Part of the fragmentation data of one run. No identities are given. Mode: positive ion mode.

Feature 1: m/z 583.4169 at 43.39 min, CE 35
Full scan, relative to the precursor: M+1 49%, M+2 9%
207.2533 3
209.1960 4
221.2206 12
235.1476 2
247.1833 3
285.2590 2
364.1811 3
377.3401 4
385.3983 3
399.2617 6
425.4073 10
477.3387 4
491.3383 100
565.4481 11

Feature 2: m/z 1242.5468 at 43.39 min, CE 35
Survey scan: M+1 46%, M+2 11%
444.4404 10
561.2881 27
607.3928 6
619.6982 10
621.3026 100
625.3987 5
844.4253 10
944.5630 8
1011.7477 13
1033.9512 14
1173.9683 14
1186.2817 8
1203.8452 11
1205.2383 9
1206.4691 6
1211.3732 8
1211.9905 16
1214.0490 11

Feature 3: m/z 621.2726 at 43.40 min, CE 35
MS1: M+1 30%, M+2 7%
529.1891 3
533.3196 4
561.2542 100
562.3596 23
589.2352 10
593.3106 27
594.3384 5

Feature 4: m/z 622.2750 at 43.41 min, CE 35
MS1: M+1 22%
529.2907 3
533.3408 5
534.2921 3
561.3194 100
562.3055 58
563.3364 5
589.2518 11
590.2672 6
593.3748 27
594.3483 17

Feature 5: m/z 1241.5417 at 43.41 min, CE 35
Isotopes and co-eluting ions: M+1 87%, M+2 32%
399.3872 34
532.5410 15
607.1617 16
647.4568 31
660.7153 25
769.9845 8
1180.1172 52
1181.6385 14
1208.2209 100
1213.7906 75
1218.9252 64
1220.4944 27
1223.9297 28

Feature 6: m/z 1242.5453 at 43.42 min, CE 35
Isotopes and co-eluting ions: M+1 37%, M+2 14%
533.4778 78
607.4130 85
621.1951 52
645.2380 22
647.5292 51
666.4747 25
820.5794 30
972.9813 31
1032.7585 27
1080.4412 22
1121.3542 47
1188.7526 66
1189.8826 28
1213.5217 72
1214.3966 36
1219.6907 100
1224.4268 38
1240.2559 22

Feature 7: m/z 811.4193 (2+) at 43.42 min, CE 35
665.8192 7
666.6632 8
680.1053 43
680.9865 10
722.6789 12
736.5876 100
737.4911 19
788.1030 20
788.9689 6
793.1478 7
794.1099 4
802.0495 5
1065.4695 7
1066.5889 4
1164.5132 16
1165.4849 9
1221.6337 7
1222.6096 4

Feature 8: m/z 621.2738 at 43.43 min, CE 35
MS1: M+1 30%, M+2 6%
529.3026 2
533.2858 5
561.2995 100
562.2457 22
589.2782 10
593.2695 28
594.4083 6

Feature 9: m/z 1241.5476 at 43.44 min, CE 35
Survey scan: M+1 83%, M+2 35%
387.3228 22
511.2964 34
647.4058 54
743.3773 91
759.0356 65
901.6335 35
912.3680 15
939.2281 19
1032.4729 50
1172.4984 40
1190.4368 71
1191.8945 47
1208.4014 100
1209.5370 63
1212.8162 41
1216.8113 81
1218.4407 15

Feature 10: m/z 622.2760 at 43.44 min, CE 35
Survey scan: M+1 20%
487.2724 2
529.2377 3
533.3065 4
534.2648 3
561.3248 100
562.3099 61
563.3422 6
589.2322 10
590.2575 6
593.3292 26
594.3063 18

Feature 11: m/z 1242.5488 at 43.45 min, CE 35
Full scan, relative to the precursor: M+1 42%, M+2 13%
459.3892 21
478.3491 7
487.3508 7
561.2764 14
621.5020 100
810.5998 11
811.5007 21
952.6075 7
961.6224 8
975.8235 27
1024.9802 14
1103.6394 10
1182.3497 13
1204.3094 20
1206.6279 8
1212.3472 7
1213.0979 13
1214.4106 9

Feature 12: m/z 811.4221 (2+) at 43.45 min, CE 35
666.1613 19
680.0804 80
681.0316 18
722.6664 21
727.9754 6
736.3735 100
737.0507 88
737.9238 9
788.0850 23
788.8860 9
793.5106 7
794.1644 7
801.7283 11
994.5224 7
1065.5215 11
1164.5192 22
1165.5754 14
1221.6067 9

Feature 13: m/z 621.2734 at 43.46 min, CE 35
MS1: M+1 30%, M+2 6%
533.2866 4
561.3018 100
562.2666 21
589.2247 10
590.3072 2
593.3012 28
594.3119 6

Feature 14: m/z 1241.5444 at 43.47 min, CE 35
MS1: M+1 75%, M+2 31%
545.5016 19
632.8990 26
648.7892 35
822.6500 31
835.7020 100
836.3126 39
845.4885 33
897.9589 19
940.4751 23
1040.9468 18
1055.6453 61
1068.5601 35
1180.6799 21
1187.7605 12
1200.3229 34
1208.2771 42
1209.1272 70
1212.6772 48

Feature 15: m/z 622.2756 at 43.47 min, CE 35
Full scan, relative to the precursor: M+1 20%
529.2554 3
533.2952 4
534.2983 2
561.3224 100
562.2767 53
563.3743 5
589.2501 10
590.2639 5
593.3138 27
594.3436 14

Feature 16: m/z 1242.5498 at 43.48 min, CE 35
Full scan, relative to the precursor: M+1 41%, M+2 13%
485.5126 31
551.3741 40
561.3667 41
587.4293 33
621.2196 73
647.2771 32
817.6062 22
855.5762 19
869.9528 100
873.0522 33
887.6536 48
1121.9709 18
1138.0872 68
1150.4688 17
1168.0609 33
1205.3750 48
1209.6611 32
1225.0159 18

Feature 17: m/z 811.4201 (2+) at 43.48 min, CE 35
665.8312 12
666.6158 8
680.1093 50
681.0091 11
722.6483 12
727.6140 5
736.5598 100
737.5231 19
787.8618 9
788.6108 13
793.1660 7
794.0391 6
801.7584 6
994.4178 5
1065.4578 8
1164.5400 17
1165.5469 12
1221.5526 6

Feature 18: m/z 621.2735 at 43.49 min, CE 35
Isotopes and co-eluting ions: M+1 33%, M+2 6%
529.2209 2
533.3056 5
561.3254 100
562.3382 19
589.2537 10
593.3326 26
594.3489 6

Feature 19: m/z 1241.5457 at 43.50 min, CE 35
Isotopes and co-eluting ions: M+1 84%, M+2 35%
589.0732 13
814.4009 16
848.4106 25
870.8881 12
929.6824 43
1009.9473 12
1110.2285 35
1152.6792 9
1180.7346 23
1191.8914 83
1201.6854 100
1209.1428 81
1210.0425 47
1222.5332 18
1224.0287 31

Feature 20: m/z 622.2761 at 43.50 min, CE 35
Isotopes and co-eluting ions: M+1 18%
533.3132 4
561.3135 100
562.2731 46
563.2614 3
589.2736 11
590.3177 5
593.3029 27
594.2874 14

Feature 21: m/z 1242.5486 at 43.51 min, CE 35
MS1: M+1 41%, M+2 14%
419.0689 6
473.3472 14
487.3172 6
572.3746 6
606.3860 12
621.2183 100
648.3014 11
655.2659 11
947.8533 6
975.6655 8
1010.0187 7
1073.5269 12
1119.3878 12
1161.8528 3
1205.7255 8
1214.5651 21
1221.7386 15

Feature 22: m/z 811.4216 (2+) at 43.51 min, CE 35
665.8301 8
666.5250 11
680.1078 74
681.0313 16
722.6544 18
728.1219 6
736.3431 78
737.0400 100
788.0915 23
789.1119 10
793.3006 13
801.7497 9
1065.5143 10
1066.5181 6
1164.5857 19
1165.5884 19
1221.5559 8
1222.4702 5

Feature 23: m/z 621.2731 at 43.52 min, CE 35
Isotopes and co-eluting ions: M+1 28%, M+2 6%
487.4007 2
529.2305 2
533.3024 4
561.3290 100
562.2778 18
589.2675 11
590.2686 2
593.3533 28
594.4313 6

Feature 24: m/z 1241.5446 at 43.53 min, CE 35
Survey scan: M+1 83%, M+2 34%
473.8329 31
821.7960 15
1024.3540 20
1091.0815 11
1152.7194 27
1155.2211 24
1208.5985 85
1209.5842 28
1213.5531 17
1219.0806 48
1222.7955 100

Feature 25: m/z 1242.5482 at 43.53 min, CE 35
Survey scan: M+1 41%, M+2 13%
459.2551 8
593.3122 12
607.4912 12
621.0923 100
648.3877 28
786.3307 31
867.5994 9
907.4380 7
957.7006 6
991.7289 9
1048.3370 47
1079.6697 14
1081.6167 8
1084.3118 7
1122.8943 15
1131.3049 8
1213.7887 8
1223.1324 17

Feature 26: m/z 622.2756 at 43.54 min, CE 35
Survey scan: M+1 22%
533.2797 4
534.3637 3
561.2521 100
562.2712 49
563.2327 5
589.2507 10
590.2264 6
593.2853 27
594.3303 13

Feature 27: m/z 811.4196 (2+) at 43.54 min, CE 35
666.0983 19
679.7827 43
680.5341 50
722.6387 17
736.3250 90
737.0003 100
737.9406 8
788.0965 30
789.0590 7
793.1698 13
801.6059 11
994.4792 8
1065.5122 10
1066.4795 6
1164.5510 28
1165.5619 18
1221.5947 10
1222.5699 8

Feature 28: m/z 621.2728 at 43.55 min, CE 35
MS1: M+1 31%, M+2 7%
533.3085 5
561.2725 100
562.2868 20
589.2024 11
590.3250 2
593.3533 28
594.4144 6

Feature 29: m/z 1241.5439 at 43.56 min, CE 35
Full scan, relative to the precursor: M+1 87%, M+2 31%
411.3444 35
606.7628 30
850.0833 82
898.6927 34
917.8669 32
1054.2386 100
1066.1211 56
1093.1735 57
1121.5833 48
1150.6707 44
1159.8354 56
1180.4624 90
1195.1824 97
1202.1276 52
1208.0127 19
1212.4153 80
1213.3784 45
1223.4548 99

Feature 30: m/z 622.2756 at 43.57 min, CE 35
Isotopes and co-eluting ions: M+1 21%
529.2391 2
533.2998 4
534.2580 2
561.2953 100
562.2426 47
563.2970 3
589.2508 11
590.2763 6
593.3212 28
594.2829 14

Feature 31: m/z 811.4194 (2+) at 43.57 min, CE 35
666.0472 12
680.0864 48
681.0622 7
722.3833 5
723.1024 7
727.7192 4
736.5359 100
737.6034 19
788.1000 19
789.0328 5
793.1076 6
801.7399 8
1065.4734 6
1066.4504 5
1164.5713 15
1165.5803 11
1221.5562 6
1222.4568 5

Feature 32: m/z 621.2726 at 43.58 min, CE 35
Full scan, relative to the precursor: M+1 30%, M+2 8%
487.3765 2
533.3368 6
561.2768 100
562.2424 21
589.2552 11
590.3214 2
593.2424 28
594.3298 6

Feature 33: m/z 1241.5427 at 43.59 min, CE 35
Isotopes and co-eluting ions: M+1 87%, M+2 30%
848.4932 11
1067.6438 21
1096.0232 20
1121.4690 38
1200.7310 74
1205.4890 100
1213.4857 79

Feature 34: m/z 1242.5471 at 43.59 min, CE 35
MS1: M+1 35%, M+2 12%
561.7145 21
607.5330 42
621.4646 69
647.4120 43
648.6091 93
681.0586 46
741.7318 27
821.1414 26
853.3966 100
1029.4095 35
1065.7804 65
1067.7083 29
1086.0339 16
1124.8977 60
1183.2268 82
1208.5356 36
1209.6752 42
1210.8596 26

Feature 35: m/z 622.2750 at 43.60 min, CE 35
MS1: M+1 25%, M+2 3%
529.1954 3
533.3338 5
534.3227 3
561.2990 100
562.2664 49
563.3084 4
589.2265 12
590.2631 5
593.3526 27
594.3322 12

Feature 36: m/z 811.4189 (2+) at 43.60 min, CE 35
665.9771 16
680.0961 80
681.0994 12
722.6116 18
727.6607 6
736.3483 100
737.0416 84
738.0045 7
788.1321 29
789.0185 9
792.8978 9
793.6352 8
801.8323 9
1065.5344 10
1164.5031 29
1165.5442 19
1221.5535 10
1222.6453 7

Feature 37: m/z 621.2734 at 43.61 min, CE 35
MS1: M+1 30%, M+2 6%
487.3199 2
529.1725 2
533.3245 4
561.2838 100
562.2555 19
589.2510 10
593.3063 30
594.3260 5

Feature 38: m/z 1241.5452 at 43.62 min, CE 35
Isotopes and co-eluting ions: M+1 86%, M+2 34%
619.3374 39
643.8883 41
647.1744 98
674.4118 20
681.5554 17
750.8072 33
897.8547 16
961.5647 25
1030.9104 100
1045.7003 9
1121.8918 23
1179.7697 28
1200.6272 33
1208.2710 17
1209.6411 44
1219.3220 27

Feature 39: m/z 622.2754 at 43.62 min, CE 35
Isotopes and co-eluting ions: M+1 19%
533.3275 5
534.3088 3
561.3109 100
562.2679 47
563.2476 3
589.2165 11
590.2977 5
593.3217 26
594.2971 13

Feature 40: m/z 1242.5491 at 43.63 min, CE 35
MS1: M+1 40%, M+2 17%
405.0875 8
487.5037 32
513.8937 9
561.4526 24
585.1454 12
621.3616 100
622.3055 9
787.1627 8
792.1444 14
1036.5377 9
1073.6013 16
1122.3005 8
1181.7646 15
1182.7260 33
1204.9744 10
1205.8087 13
1220.6274 13
1224.8928 24

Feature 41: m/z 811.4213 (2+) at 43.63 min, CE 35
665.8309 7
666.4574 7
680.0882 49
681.0281 12
722.3635 6
723.0699 9
736.5829 100
737.6143 21
788.1302 19
789.0527 4
793.6506 10
801.6828 7
1065.4879 8
1066.5320 5
1164.5654 18
1165.5531 10
1221.5320 5
1222.6216 5

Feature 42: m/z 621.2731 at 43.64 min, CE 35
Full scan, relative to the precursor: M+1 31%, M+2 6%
529.2174 2
533.2958 5
561.3054 100
562.3775 20
589.2039 11
593.3251 25
594.3058 7

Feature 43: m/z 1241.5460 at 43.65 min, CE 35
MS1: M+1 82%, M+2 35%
596.1764 64
619.0798 31
1048.9412 96
1219.2896 100

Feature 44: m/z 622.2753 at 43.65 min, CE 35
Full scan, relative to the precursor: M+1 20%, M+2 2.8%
487.2739 2
529.2558 3
533.2747 4
561.2978 100
562.2875 46
563.3469 5
589.2794 10
590.2781 4
593.3171 28
594.3120 14

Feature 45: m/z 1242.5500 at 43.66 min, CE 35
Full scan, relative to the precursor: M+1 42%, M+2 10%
561.4891 15
620.4097 13
621.4447 100
622.5537 6
647.3984 10
733.3591 7
811.3777 5
919.7472 11
987.4915 9
1056.6436 11
1121.8738 8
1155.7402 5
1166.9658 21
1187.4265 7
1197.8074 14
1206.0320 17
1214.5596 7
1223.3386 7

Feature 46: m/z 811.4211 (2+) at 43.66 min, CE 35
666.1061 13
680.0623 47
681.0026 10
722.6164 11
727.6716 6
736.5742 100
737.4763 21
787.8376 11
788.4603 9
789.1653 5
793.1865 8
794.1627 4
802.0327 5
1065.4629 7
1164.4835 15
1165.5952 9
1221.5601 8
1222.6044 5

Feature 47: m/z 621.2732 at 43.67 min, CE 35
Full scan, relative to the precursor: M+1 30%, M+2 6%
529.1974 2
533.2665 4
561.2861 100
562.3053 19
589.1866 12
593.3268 30
594.3942 6

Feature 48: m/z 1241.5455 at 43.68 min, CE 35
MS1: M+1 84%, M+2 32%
459.2670 48
583.4240 69
618.9565 47
621.3089 25
658.6896 24
898.4646 25
925.3383 70
986.4006 30
995.2719 38
1113.1339 45
1115.6191 35
1134.2256 49
1184.1711 31
1208.7885 97
1212.9507 43
1218.4216 24
1219.1234 100
1223.6556 53

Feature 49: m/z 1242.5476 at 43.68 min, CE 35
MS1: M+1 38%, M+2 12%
415.3983 13
475.2010 18
621.3912 100
647.2224 14
667.9597 44
698.7893 28
772.2587 18
857.4746 17
859.3156 27
941.4409 22
947.9325 23
963.6584 14
1143.4492 14
1181.7776 74
1213.5391 43
1219.5746 36
1224.0752 22
1224.8564 38

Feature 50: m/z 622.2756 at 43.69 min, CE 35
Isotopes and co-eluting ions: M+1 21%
529.2697 2
533.2922 4
534.3375 3
561.3210 100
562.3038 49
563.4164 5
589.2477 10
590.2646 5
593.3216 27
594.3417 13

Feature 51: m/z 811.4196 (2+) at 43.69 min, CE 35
666.1014 13
680.0560 48
680.9988 9
722.6520 13
727.7167 4
736.5684 100
737.5139 18
787.8474 9
788.5899 9
793.2398 8
802.0316 6
994.4160 4
1065.4813 8
1066.5261 4
1164.5670 17
1165.5820 10
1166.6122 4
1221.5868 7

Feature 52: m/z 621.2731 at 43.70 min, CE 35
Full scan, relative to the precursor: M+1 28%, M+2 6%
533.3309 4
561.3096 100
562.2563 22
589.2100 10
593.3234 28
594.4128 7

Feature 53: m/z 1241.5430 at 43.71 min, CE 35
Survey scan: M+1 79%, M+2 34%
572.1877 52
619.3338 19
622.3107 25
815.6629 20
835.6992 19
1079.4390 14
1180.5244 56
1188.1790 48
1207.2574 58
1212.5675 73
1213.3845 55
1218.9678 43
1223.1284 100

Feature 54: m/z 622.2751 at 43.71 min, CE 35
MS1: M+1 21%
529.1924 2
533.2701 4
534.3505 2
561.2776 100
562.2607 48
563.2939 3
589.2831 10
590.2952 5
593.2971 26
594.2689 14

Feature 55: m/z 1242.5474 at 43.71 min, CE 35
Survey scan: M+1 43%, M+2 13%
348.9826 8
447.1831 13
484.9005 11
531.5616 28
551.8956 10
561.3650 8
593.1764 12
610.1925 10
621.3070 100
647.3719 32
777.3392 19
898.6945 11
975.0989 26
975.8242 11
1030.6521 8
1209.8594 19
1214.5752 15
1224.2178 26

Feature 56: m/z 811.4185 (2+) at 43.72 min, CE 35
666.0276 11
680.0945 50
680.9926 8
722.6671 11
727.7195 4
736.5629 100
737.5405 16
787.8558 10
788.5958 12
793.1750 6
793.9907 5
801.6782 5
994.5975 4
1065.4504 6
1164.5376 17
1165.5586 9
1221.5215 6
1222.6593 4

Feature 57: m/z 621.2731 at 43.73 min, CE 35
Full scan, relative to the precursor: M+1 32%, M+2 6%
529.1785 2
533.2256 4
561.2309 100
562.2377 20
589.2914 10
593.2784 27
594.3512 6

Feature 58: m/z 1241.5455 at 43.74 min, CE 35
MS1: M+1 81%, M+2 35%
445.2874 37
545.5482 17
627.1420 13
739.4480 30
956.3491 56
974.4668 17
998.9774 21
1068.7977 33
1121.2491 14
1141.2185 17
1161.3403 20
1196.4471 100
1208.4141 22
1212.6421 21
1218.3221 14
1219.9851 41
1222.8041 24
1223.8975 32

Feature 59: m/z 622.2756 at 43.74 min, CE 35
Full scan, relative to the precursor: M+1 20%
529.2137 2
533.3307 4
534.3174 2
561.3378 100
562.3093 62
563.2877 5
589.2457 10
590.2700 8
593.3298 27
594.3126 19
595.3276 2

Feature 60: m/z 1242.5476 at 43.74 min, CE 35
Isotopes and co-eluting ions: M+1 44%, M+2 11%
435.3445 9
590.3150 20
616.0785 18
621.2812 28
813.8859 36
815.5947 20
820.4332 31
873.4319 52
925.2172 24
975.4056 18
1101.0889 29
1138.1819 9
1153.5687 30
1163.7180 36
1183.7339 42
1207.8555 12
1210.8448 100
1213.7860 10

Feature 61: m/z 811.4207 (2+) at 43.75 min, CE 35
666.0503 14
680.0731 50
681.0176 10
722.3478 7
723.1004 7
736.5931 100
737.4638 19
787.8643 11
788.5689 12
793.2151 8
801.7171 6
994.4467 4
1065.5103 8
1066.4634 4
1164.5883 18
1165.5968 10
1221.6019 6
1222.5739 5

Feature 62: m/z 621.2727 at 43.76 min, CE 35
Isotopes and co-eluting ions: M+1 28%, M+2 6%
529.1765 2
533.3063 4
561.2861 100
562.2877 23
589.2401 9
590.3028 2
593.3090 30
594.3178 7

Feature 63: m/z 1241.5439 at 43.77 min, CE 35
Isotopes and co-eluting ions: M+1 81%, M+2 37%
573.2893 50
787.3262 62
888.9944 39
964.9513 10
1078.6443 32
1111.3501 43
1126.1064 12
1137.9716 16
1162.6223 64
1192.9956 23
1194.8752 17
1196.8107 53
1198.1381 22
1208.9749 45
1212.4976 17
1223.3062 100

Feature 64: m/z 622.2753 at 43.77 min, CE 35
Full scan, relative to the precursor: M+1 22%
487.2645 2
529.2494 2
533.3071 5
534.3627 2
561.2862 100
562.3080 54
563.2277 5
589.2706 11
590.2687 6
593.3001 29
594.3170 17

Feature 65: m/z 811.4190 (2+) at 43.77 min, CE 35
665.7589 5
666.6320 6
680.0680 48
681.0228 12
722.6824 15
736.6191 100
737.5623 15
787.8926 10
788.5574 13
793.1753 6
794.0692 5
801.7058 6
1065.4426 6
1066.5222 4
1164.5349 16
1165.5500 10
1221.5367 6
1222.5841 5

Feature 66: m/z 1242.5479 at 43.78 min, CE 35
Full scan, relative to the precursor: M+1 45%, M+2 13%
447.2878 63
533.3521 35
575.4922 61
580.1907 48
607.1468 71
621.6962 40
648.7107 40
802.1964 48
969.5082 49
1013.4969 33
1061.6050 100
1119.5549 98
1138.8440 44
1148.4548 72
1154.5302 46
1209.3306 35
1214.6370 91
1224.8344 43

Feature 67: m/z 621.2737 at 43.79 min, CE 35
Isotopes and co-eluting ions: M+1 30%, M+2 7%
529.2676 2
533.2491 5
561.2988 100
562.2570 17
589.2289 9
593.2674 28
594.3439 5

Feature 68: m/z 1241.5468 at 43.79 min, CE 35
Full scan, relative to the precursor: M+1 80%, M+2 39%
716.8902 14
937.0426 100
1011.4736 20
1032.6125 26
1068.3081 23
1073.3831 52
1138.1566 37
1152.7098 41
1158.2648 14
1177.4363 55
1206.8076 68
1208.4216 65
1210.1632 32
1212.3596 60
1213.5885 70
1219.2795 19

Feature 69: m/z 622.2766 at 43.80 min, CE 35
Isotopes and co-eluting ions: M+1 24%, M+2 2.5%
529.2510 2
533.3353 4
534.2977 2
561.2908 100
562.3107 48
563.3983 3
589.2722 11
590.3532 6
593.3356 27
594.3116 13

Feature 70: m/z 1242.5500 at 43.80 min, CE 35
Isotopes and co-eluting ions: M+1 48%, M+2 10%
474.4789 15
475.3171 34
475.9263 40
579.5376 16
607.3333 27
619.1869 23
621.4426 100
647.4486 58
650.3547 5
720.5040 23
722.1812 54
915.5918 14
986.1786 34
1017.1077 14
1131.9283 28
1182.2444 31
1213.2537 14
1224.0859 18

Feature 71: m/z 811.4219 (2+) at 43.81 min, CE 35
666.0574 19
680.0914 82
681.1124 13
722.6254 18
736.3454 92
736.9978 100
788.0976 27
789.0463 8
793.1697 9
793.8514 7
801.7769 11
994.4385 7
1065.5455 11
1066.4541 6
1164.5150 26
1165.5728 17
1221.5908 11
1222.4963 6

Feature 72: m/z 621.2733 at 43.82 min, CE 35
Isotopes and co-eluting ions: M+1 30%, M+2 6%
487.2936 3
529.2232 2
533.3070 5
561.2624 100
562.3526 19
589.2307 11
590.3685 2
593.3211 28
594.3399 5

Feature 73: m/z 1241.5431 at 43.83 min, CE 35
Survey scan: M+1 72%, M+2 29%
574.6888 22
584.4159 40
589.8871 21
647.7155 20
935.4202 21
966.8193 39
967.8331 41
995.5262 24
1082.6030 29
1170.5011 21
1205.0906 46
1208.0387 25
1208.6909 41
1209.2916 17
1209.9318 100
1212.5063 22
1222.5234 33
1225.8953 24

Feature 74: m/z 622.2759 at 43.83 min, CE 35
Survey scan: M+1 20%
487.2548 2
529.2443 2
533.3591 4
534.3203 3
561.3054 100
562.3372 51
563.4351 4
589.2485 11
590.3379 5
593.3461 26
594.3509 16

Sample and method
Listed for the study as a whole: Allium tuberosum, Allium fistulosum x Allium tuberosum, Allium fistulosum, blank sample
Mass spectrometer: LTQ-FT (Thermo Fisher Scientific)
Sample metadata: cultivar: Nakamidori; tissue: leaf; organism: Allium fistulosum x Allium tuberosum
Project: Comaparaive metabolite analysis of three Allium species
